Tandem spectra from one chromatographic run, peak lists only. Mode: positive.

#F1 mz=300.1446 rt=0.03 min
m/z 106.124=0.125 123.097=0.179 147.107=0.096 155.160=0.077 158.142=0.098 162.956=0.107 168.183=0.190 175.941=0.045 194.125=0.154 225.082=0.071 228.120=0.158 229.052=0.077 232.091=0.034 240.114=0.095 254.261=0.134 258.065=0.163 259.078=0.137 265.084=0.040 266.237=0.072 270.180=0.068 270.910=0.051 273.166=0.081 282.284=0.411 283.168=1.000

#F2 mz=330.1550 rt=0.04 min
m/z 73.077=0.055 81.062=0.027 97.052=0.038 109.093=0.023 123.065=0.025 125.027=0.057 145.114=0.109 165.179=0.056 183.171=0.032 186.033=0.947 189.113=0.028 198.131=0.030 205.128=0.022 207.203=1.000 208.212=0.052 229.059=0.060 243.208=0.046 245.118=0.028 251.029=0.079 255.179=0.059 258.158=0.271 268.182=0.032 270.063=0.239 271.060=0.025 272.241=0.116 273.249=0.152 284.342=0.032 289.191=0.064 290.188=0.027 294.291=0.025 295.097=0.023 302.943=0.349 303.847=0.024 313.275=0.224 318.277=0.032 320.870=0.257

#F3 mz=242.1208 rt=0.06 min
m/z 69.101=0.044 84.977=0.048 95.131=0.057 106.085=0.068 110.100=0.077 111.110=0.119 121.016=0.065 122.102=0.036 124.121=0.108 127.088=0.035 136.940=0.047 142.096=0.162 150.043=0.053 157.086=0.035 163.168=0.034 169.052=0.104 171.984=0.062 179.004=0.021 180.176=0.045 181.889=0.362 198.124=0.046 200.037=0.094 200.990=0.187 207.139=0.119 215.179=0.025 218.985=0.087 220.275=0.086 224.120=1.000

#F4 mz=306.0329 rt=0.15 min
m/z 120.982=0.126 138.993=0.370 148.988=0.092 247.979=0.014 265.991=0.074 275.986=0.020 288.022=0.016 306.033=1.000

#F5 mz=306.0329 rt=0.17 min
m/z 114.156=0.025 121.018=0.033 144.931=0.052 149.151=0.029 152.104=0.035 161.053=0.039 163.087=0.067 176.010=0.041 178.124=0.049 186.157=0.046 197.087=0.025 201.259=0.033 206.099=0.030 218.223=0.029 221.126=0.053 224.111=0.031 234.072=0.023 235.122=0.029 241.128=0.065 243.128=0.066 244.912=0.030 248.060=0.038 254.169=0.025 261.250=0.039 264.904=0.025 268.225=0.043 270.120=0.277 278.983=1.000 287.203=0.130 288.231=0.500 289.221=0.323

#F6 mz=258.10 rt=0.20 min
m/z 109.063=0.040 135.013=0.045 152.173=0.084 168.095=0.093 169.152=0.064 172.838=0.031 180.096=0.036 183.165=0.030 185.033=0.065 186.126=0.124 190.002=0.028 199.104=0.296 201.159=0.095 210.091=0.051 216.914=0.023 226.181=0.094 240.115=1.000 241.165=0.821

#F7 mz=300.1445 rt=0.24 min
m/z 97.111=0.030 105.925=0.024 138.095=0.024 143.988=0.058 152.141=0.070 156.065=0.095 165.128=0.047 168.063=0.068 180.032=0.045 197.153=0.032 200.076=0.037 205.247=0.205 211.237=0.067 223.273=0.022 239.094=0.062 239.866=0.086 260.156=0.046 264.914=0.061 273.245=0.055 283.292=1.000 284.189=0.162

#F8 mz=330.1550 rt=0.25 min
m/z 123.880=0.023 125.165=0.031 136.850=0.031 145.127=0.112 186.097=0.420 187.094=0.044 207.080=1.000 214.109=0.029 245.253=0.029 255.220=0.053 256.108=0.032 258.124=0.072 270.026=0.057 271.169=0.079 298.372=0.027 303.031=0.312 311.364=0.123 313.326=0.082 320.958=0.085

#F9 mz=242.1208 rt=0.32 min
m/z 81.065=0.113 88.016=0.061 137.040=0.023 149.955=0.027 152.958=0.023 155.064=0.104 156.845=0.049 162.166=0.032 163.070=0.027 168.048=0.092 169.149=0.045 179.094=0.039 182.139=0.356 183.181=0.070 184.176=0.050 186.015=0.084 189.018=0.173 193.096=0.038 197.190=0.021 198.029=0.023 199.169=0.060 200.960=0.212 205.795=0.084 206.977=0.034 223.223=0.233 224.051=1.000 225.162=0.315 226.032=0.113 232.945=0.021

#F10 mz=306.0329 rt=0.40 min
m/z 120.982=0.131 138.993=0.376 148.989=0.091 247.979=0.014 265.991=0.080 275.987=0.018 288.023=0.015 306.033=1.000

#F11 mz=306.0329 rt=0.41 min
m/z 99.085=0.022 113.110=0.032 120.927=0.060 125.010=0.040 141.912=0.054 144.970=0.030 151.997=0.069 160.866=0.027 165.121=0.088 170.112=0.066 171.008=0.041 178.137=0.022 179.075=0.024 181.071=0.034 187.897=0.034 191.198=0.029 201.104=0.023 209.981=0.056 216.272=0.030 220.949=0.044 228.870=0.031 242.937=0.112 246.137=0.080 247.908=0.096 259.077=0.028 259.982=0.048 262.083=0.079 263.048=0.062 264.181=0.037 269.929=0.190 271.017=0.157 275.042=0.023 278.800=1.000 287.900=0.367 289.052=0.211 289.787=0.056

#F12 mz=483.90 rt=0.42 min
m/z 227.926=0.044 237.921=0.021 298.847=0.073 316.858=1.000 326.854=0.514 394.966=0.224 425.845=0.081 443.856=0.163 483.899=0.401

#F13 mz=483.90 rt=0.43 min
m/z 151.054=0.041 184.216=0.080 207.219=0.063 237.039=0.036 254.067=0.091 255.197=0.037 269.115=0.040 293.093=0.046 298.229=0.110 298.868=0.228 313.171=0.041 327.068=0.083 352.275=0.038 353.193=0.063 369.128=0.057 371.233=0.064 383.116=0.036 395.063=0.105 397.873=0.045 399.046=0.108 410.268=0.042 415.277=0.064 423.014=0.137 424.442=0.101 426.435=0.042 441.980=0.093 443.056=0.110 443.875=0.083 446.000=0.040 447.924=0.081 449.963=0.035 456.796=1.000 465.119=0.448 466.157=0.313 467.232=0.234 474.760=0.043

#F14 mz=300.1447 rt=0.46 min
m/z 94.101=0.034 97.022=0.034 113.082=0.072 115.931=0.064 122.939=0.154 143.113=0.036 163.152=0.035 168.921=0.049 175.168=0.043 176.134=0.045 210.230=0.085 212.118=0.028 232.163=0.110 240.172=0.281 242.997=0.065 253.236=0.089 256.058=0.101 259.191=0.096 265.178=0.107 270.334=0.022 282.222=0.786 283.291=1.000

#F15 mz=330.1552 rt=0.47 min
m/z 131.059=0.023 145.079=0.106 156.169=0.026 169.094=0.026 177.071=0.024 186.051=0.557 187.188=0.085 188.081=0.035 207.084=1.000 220.199=0.026 236.855=0.023 255.242=0.027 258.197=0.166 264.263=0.022 268.306=0.043 270.146=0.068 271.165=0.038 272.294=0.055 286.012=0.028 287.108=0.033 289.096=0.077 302.882=0.247 307.918=0.029 312.171=0.120 313.192=0.294 313.936=0.028 320.888=0.188

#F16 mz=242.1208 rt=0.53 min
m/z 81.115=0.084 97.111=0.031 109.017=0.131 123.136=0.069 124.151=0.047 128.108=0.044 138.977=0.084 141.955=0.025 156.937=0.101 170.105=0.037 171.075=0.037 181.007=0.116 182.062=0.581 183.181=0.167 185.097=0.235 192.115=0.024 196.253=0.095 199.049=0.161 200.947=0.349 214.189=0.050 223.109=0.032 224.173=1.000 225.118=0.167 233.264=0.034

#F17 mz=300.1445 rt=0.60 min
m/z 81.014=0.085 151.098=0.232 152.853=0.043 158.022=0.066 199.099=0.055 208.184=0.032 211.153=0.220 214.995=0.161 222.126=0.062 230.103=0.078 232.102=0.026 238.195=0.069 240.053=0.378 241.250=0.115 242.117=0.089 254.282=0.258 254.986=0.054 255.926=0.156 259.060=0.051 261.835=0.103 265.250=0.157 269.185=0.081 273.124=0.125 274.260=0.088 278.066=0.059 282.176=0.367 283.114=1.000 300.141=0.326

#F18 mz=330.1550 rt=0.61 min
m/z 114.945=0.031 137.045=0.024 145.010=0.179 149.067=0.028 162.905=0.021 165.014=0.041 166.090=0.023 186.038=0.354 187.141=0.064 188.102=0.027 201.171=0.030 207.177=1.000 219.090=0.022 223.176=0.021 233.950=0.021 258.139=0.112 268.230=0.070 270.250=0.039 271.000=0.053 272.175=0.162 283.135=0.029 286.230=0.064 289.887=0.037 291.944=0.038 295.090=0.055 302.754=0.227 312.252=0.078 313.186=0.106 320.803=0.116 321.861=0.034

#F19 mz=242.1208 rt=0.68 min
m/z 81.004=0.064 83.042=0.046 84.022=0.059 130.134=0.026 137.160=0.135 147.088=0.061 156.965=0.125 182.219=1.000 182.931=0.063 184.190=0.048 186.098=0.047 188.169=0.023 197.182=0.071 198.208=0.095 202.132=0.035 206.078=0.180 213.843=0.025 215.080=0.083 223.240=0.233 224.191=0.978

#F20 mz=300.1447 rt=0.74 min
m/z 100.078=0.029 129.009=0.039 168.928=0.053 177.098=0.027 182.051=0.146 209.210=0.186 214.966=0.068 218.078=0.022 228.210=0.035 240.182=0.245 241.212=0.200 257.963=0.060 258.967=0.104 264.256=0.054 267.983=0.087 270.195=0.042 273.094=0.174 274.032=0.024 282.199=0.643 283.194=1.000 298.103=0.031

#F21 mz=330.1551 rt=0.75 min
m/z 145.019=0.105 165.105=0.022 167.823=0.046 182.015=0.040 186.028=0.483 187.085=0.057 207.079=1.000 207.961=0.028 250.174=0.028 252.988=0.027 258.132=0.117 259.104=0.020 265.174=0.027 270.205=0.079 271.171=0.048 272.267=0.076 288.012=0.027 289.279=0.031 294.150=0.050 295.124=0.047 302.981=0.348 311.226=0.123 312.179=0.153 313.333=0.110 320.881=0.150

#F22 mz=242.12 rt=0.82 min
m/z 97.984=0.026 106.111=0.075 106.991=0.021 108.957=0.038 115.091=0.026 123.013=0.069 138.955=0.027 141.833=0.054 149.104=0.143 156.996=0.035 168.172=0.056 169.098=0.055 170.097=0.034 181.186=0.105 182.202=0.269 183.163=0.075 184.003=0.070 195.199=0.050 196.179=0.160 197.085=0.056 201.134=0.161 205.164=0.035 206.152=0.162 211.132=0.053 214.235=0.195 214.966=0.129 218.933=0.040 224.122=1.000 225.144=0.435

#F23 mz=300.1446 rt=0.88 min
m/z 106.089=0.073 156.150=0.063 163.114=0.064 166.087=0.100 168.072=0.096 173.102=0.052 181.216=0.144 210.086=0.023 211.040=0.036 212.124=0.095 215.044=0.060 227.086=0.041 229.845=0.028 240.120=0.182 254.182=0.127 256.097=0.102 258.051=0.047 260.009=0.060 264.296=0.229 270.228=0.032 272.152=0.033 273.158=0.032 273.882=0.045 278.173=0.068 282.327=1.000 283.283=0.737

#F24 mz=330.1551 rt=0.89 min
m/z 73.039=0.053 98.914=0.031 145.030=0.199 159.034=0.022 175.047=0.026 178.088=0.033 181.043=0.021 185.960=0.712 187.025=0.027 188.200=0.088 207.066=1.000 208.127=0.032 224.212=0.046 239.171=0.029 253.000=0.026 258.084=0.094 268.187=0.021 269.722=0.136 271.223=0.042 272.036=0.064 273.041=0.031 285.181=0.021 288.881=0.022 292.269=0.020 293.915=0.074 302.813=0.435 311.242=0.152 312.205=0.085 313.150=0.157 320.855=0.156 321.867=0.031

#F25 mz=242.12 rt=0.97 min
m/z 100.975=0.023 121.149=0.073 128.021=0.043 131.150=0.054 160.199=0.030 167.115=0.029 168.061=0.079 169.875=0.054 176.034=0.026 181.097=0.034 195.909=0.062 199.034=0.040 204.854=0.024 207.207=0.025 210.188=0.055 214.170=0.061 214.972=0.028 219.096=0.040 223.090=0.277 224.238=1.000 225.272=0.303 233.184=0.048

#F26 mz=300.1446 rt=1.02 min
m/z 88.072=0.040 127.080=0.096 148.169=0.086 159.073=0.148 162.915=0.056 165.114=0.080 170.983=0.090 195.185=0.039 215.107=0.136 216.103=0.056 223.151=0.093 240.093=0.214 241.272=0.068 241.896=0.080 257.226=0.047 258.935=0.095 265.323=0.083 282.299=0.430 283.279=1.000 284.262=0.042 291.107=0.050

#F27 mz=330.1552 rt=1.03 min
m/z 73.045=0.087 98.976=0.037 106.016=0.031 120.937=0.028 123.061=0.082 124.095=0.065 134.021=0.093 135.088=0.028 145.129=0.068 165.155=0.069 182.193=0.035 183.137=0.057 186.024=0.719 187.091=0.076 206.263=0.054 207.100=1.000 225.255=0.025 242.170=0.022 255.219=0.031 258.201=0.109 259.152=0.035 267.256=0.030 268.037=0.043 269.204=0.031 270.107=0.077 271.284=0.048 272.316=0.055 284.150=0.055 288.220=0.026 289.037=0.027 289.847=0.055 302.881=0.336 311.367=0.057 312.160=0.177 313.096=0.157 320.887=0.211

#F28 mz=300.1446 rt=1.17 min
m/z 99.002=0.056 109.027=0.040 112.010=0.050 119.084=0.030 139.930=0.172 141.030=0.121 160.084=0.120 168.058=0.021 196.197=0.057 198.901=0.098 204.237=0.079 210.004=0.037 219.155=0.076 228.261=0.093 230.113=0.054 240.038=0.049 265.176=0.390 272.928=0.097 273.779=0.146 282.167=1.000 283.200=0.770 284.036=0.320 290.680=0.168

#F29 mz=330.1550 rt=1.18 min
m/z 100.995=0.050 145.066=0.166 165.026=0.031 185.991=0.755 192.800=0.024 207.011=1.000 225.185=0.058 230.266=0.038 244.870=0.046 255.251=0.031 258.155=0.100 268.327=0.063 269.227=0.044 270.208=0.038 272.159=0.070 286.088=0.061 288.944=0.048 290.065=0.052 291.992=0.031 293.930=0.032 302.927=0.357 311.293=0.104 312.311=0.187 313.147=0.195 320.996=0.125

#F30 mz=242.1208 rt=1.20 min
m/z 81.030=0.057 99.138=0.020 106.087=0.045 114.109=0.029 123.011=0.075 124.975=0.097 127.103=0.046 156.054=0.020 156.935=0.172 165.107=0.045 165.883=0.021 170.073=0.169 171.105=0.057 172.119=0.022 179.030=0.035 179.937=0.036 182.104=0.434 183.078=0.053 195.116=0.028 195.943=0.108 197.980=0.077 199.133=0.088 200.936=0.137 205.263=0.138 212.193=0.071 224.157=1.000 225.181=0.411 226.021=0.117

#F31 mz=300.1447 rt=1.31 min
m/z 102.965=0.029 106.033=0.026 107.996=0.028 113.015=0.039 115.004=0.031 123.012=0.052 125.961=0.073 126.960=0.037 142.956=0.088 152.927=0.043 168.060=0.164 171.095=0.111 185.943=0.054 211.201=0.089 212.145=0.101 230.019=0.035 232.003=0.069 234.170=0.052 239.270=0.061 241.950=0.068 254.273=0.211 256.062=0.052 257.198=0.051 259.019=0.044 264.069=0.195 265.287=0.143 272.100=0.223 282.146=1.000 283.113=0.726 284.931=0.055

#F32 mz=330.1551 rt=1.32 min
m/z 145.190=0.076 154.047=0.021 181.121=0.021 185.988=0.557 207.104=1.000 208.067=0.020 231.041=0.026 244.963=0.027 258.146=0.063 268.164=0.036 269.302=0.038 270.331=0.069 272.269=0.121 284.315=0.045 288.151=0.037 289.093=0.055 289.889=0.048 297.227=0.025 302.770=0.329 311.331=0.066 312.293=0.119 313.177=0.132 320.964=0.133 321.891=0.022

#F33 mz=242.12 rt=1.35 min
m/z 81.078=0.042 95.092=0.061 98.132=0.036 105.860=0.201 114.978=0.049 123.126=0.084 126.134=0.067 128.059=0.067 137.107=0.126 140.174=0.046 143.115=0.035 144.074=0.081 147.019=0.020 156.929=0.068 164.164=0.047 172.135=0.020 174.186=0.028 181.965=0.322 185.201=0.106 194.166=0.062 195.959=0.049 199.215=0.204 200.027=0.127 200.915=0.239 207.164=0.107 214.762=0.074 224.165=1.000 225.213=0.524

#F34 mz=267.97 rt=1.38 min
m/z 81.054=0.056 86.107=0.124 95.041=0.084 102.072=0.091 104.005=0.114 111.084=0.090 114.977=0.042 123.129=0.220 128.945=0.249 140.894=0.045 145.007=0.327 147.153=0.078 151.046=0.197 152.172=0.042 162.154=0.047 168.165=0.139 169.125=0.054 170.049=0.110 175.104=0.124 178.181=0.493 180.149=0.085 189.179=0.051 195.208=0.040 205.153=0.090 208.114=0.216 209.222=0.283 210.050=0.303 212.267=0.081 221.062=0.079 222.219=0.147 227.198=0.173 232.223=0.117 240.872=1.000 250.187=0.969 251.242=0.464 259.007=0.337

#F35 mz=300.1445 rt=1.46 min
m/z 96.936=0.056 99.082=0.117 123.154=0.195 136.857=0.053 139.992=0.034 153.007=0.048 158.112=0.102 161.050=0.033 169.028=0.043 178.852=0.031 224.214=0.043 226.125=0.038 232.122=0.044 235.096=0.050 237.014=0.090 240.201=0.277 241.154=0.051 254.246=0.070 257.070=0.081 271.068=0.034 276.058=0.031 282.186=0.736 283.098=1.000 291.009=0.050

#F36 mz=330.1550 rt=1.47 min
m/z 75.008=0.033 124.115=0.021 145.047=0.251 166.205=0.022 184.902=0.030 185.996=0.590 186.934=0.035 195.174=0.043 197.244=0.035 198.028=0.023 206.215=0.044 207.146=1.000 211.986=0.033 230.233=0.028 244.900=0.029 252.100=0.027 253.103=0.059 255.197=0.021 258.255=0.041 266.122=0.022 267.212=0.038 268.257=0.026 270.017=0.078 271.293=0.069 272.814=0.069 274.189=0.038 295.199=0.021 298.188=0.044 301.314=0.020 302.874=0.290 311.209=0.172 312.207=0.189 313.290=0.135 320.943=0.116

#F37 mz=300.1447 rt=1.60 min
m/z 78.896=0.040 106.965=0.035 114.024=0.023 125.131=0.059 159.134=0.031 168.037=0.186 168.925=0.023 186.112=0.047 198.194=0.059 210.011=0.042 211.219=0.072 212.874=0.063 215.018=0.070 237.126=0.061 237.984=0.049 239.200=0.119 241.132=0.136 242.948=0.124 253.157=0.089 257.184=0.020 258.249=0.259 272.034=0.141 272.764=0.114 282.127=0.611 283.101=1.000 284.272=0.048 291.086=0.046

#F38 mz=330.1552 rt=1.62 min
m/z 107.928=0.031 124.065=0.047 131.111=0.035 137.114=0.028 145.094=0.119 155.071=0.046 158.997=0.026 165.098=0.029 166.203=0.020 168.040=0.029 170.034=0.021 183.213=0.030 186.045=0.615 187.166=0.041 206.221=0.033 207.112=1.000 213.259=0.030 254.040=0.029 255.281=0.052 258.150=0.072 260.978=0.024 268.064=0.109 272.247=0.117 288.770=0.023 302.854=0.248 311.331=0.091 312.349=0.120 313.163=0.146 321.014=0.141

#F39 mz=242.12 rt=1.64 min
m/z 80.896=0.056 85.015=0.111 95.061=0.061 121.129=0.042 123.015=0.071 130.985=0.047 135.177=0.324 136.085=0.030 145.122=0.037 151.020=0.021 156.913=0.195 170.144=0.133 170.928=0.028 183.138=0.044 184.100=0.177 185.173=0.029 197.816=0.224 198.982=0.078 200.032=0.440 200.788=0.469 203.059=0.134 210.260=0.189 224.202=1.000 225.146=0.564

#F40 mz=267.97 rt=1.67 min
m/z 83.090=0.081 98.085=0.092 103.939=0.163 123.060=0.210 130.072=0.067 137.158=0.120 141.028=0.073 143.017=0.061 161.117=0.086 163.072=0.076 165.050=0.063 169.140=0.097 176.152=0.206 177.017=0.142 178.978=0.072 180.992=0.061 185.115=0.125 190.179=0.064 191.159=0.084 191.998=0.065 207.997=0.276 209.205=0.328 210.087=0.288 211.118=0.079 218.843=0.062 221.249=0.186 224.140=0.070 225.165=0.138 227.167=0.060 233.220=0.104 239.131=0.121 240.991=0.503 249.061=0.399 250.125=1.000 251.263=0.230 259.074=0.294

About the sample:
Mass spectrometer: LTQ Velos ETD
Study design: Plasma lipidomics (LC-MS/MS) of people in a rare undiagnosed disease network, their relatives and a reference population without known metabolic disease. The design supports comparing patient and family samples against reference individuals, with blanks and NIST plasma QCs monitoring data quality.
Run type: blank
Method: LC-MS/MS lipidomics positive mode
Data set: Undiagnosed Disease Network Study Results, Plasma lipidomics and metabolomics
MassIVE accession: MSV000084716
